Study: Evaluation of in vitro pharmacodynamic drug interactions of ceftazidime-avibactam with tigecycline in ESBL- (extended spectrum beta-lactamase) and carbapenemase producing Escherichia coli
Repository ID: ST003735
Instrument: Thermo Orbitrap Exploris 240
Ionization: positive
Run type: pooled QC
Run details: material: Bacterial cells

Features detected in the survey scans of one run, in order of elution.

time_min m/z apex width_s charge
0.84 708.4284 6.3e5 3 -
0.86 245.1283 7.7e6 8 1
0.86 229.1004 2.7e6 10 -
0.86 471.2811 2.4e6 6 1
0.86 768.5218 1.7e6 6 -
0.86 669.4174 1.5e6 12 -
0.86 429.2706 1.3e6 8 -
0.86 489.2368 1.3e6 8 -
0.86 525.3025 1.3e6 4 -
0.86 369.1654 1.2e6 7 -
0.86 385.2444 1.2e6 8 -
0.86 423.2600 1.1e6 9 -
0.86 511.2870 1.0e6 5 -
0.86 582.3248 8.7e5 4 -
0.86 553.3332 8.0e5 4 -
0.86 239.1488 7.7e5 6 -
0.86 442.2659 7.4e5 5 -
0.86 454.2657 6.9e5 5 -
0.86 681.3560 6.9e5 4 -
0.87 553.8010 1.0e6 6 2
0.87 376.2553 8.8e5 7 -
0.89 303.2138 1.5e6 7 -
0.90 527.2819 1.0e6 7 -
0.90 261.1268 9.7e5 11 -
0.92 227.1389 3.3e6 15 -
0.92 191.1542 2.9e6 11 1
0.92 497.2714 2.5e6 9 1
0.92 411.2601 2.0e6 17 1
0.92 374.2285 1.8e6 17 1
0.92 479.2625 1.4e6 9 1
0.92 371.2287 1.2e6 19 1
0.92 364.1840 1.2e6 9 -
0.92 243.1490 8.3e5 9 -
0.92 243.1703 7.1e5 15 -
0.93 415.2550 3.6e6 14 1
0.93 463.2888 2.3e6 9 1
0.93 261.1231 1.8e6 15 -
0.93 270.1924 1.7e6 15 1
0.93 367.2395 1.0e6 12 -
0.93 291.1702 9.3e5 15 -
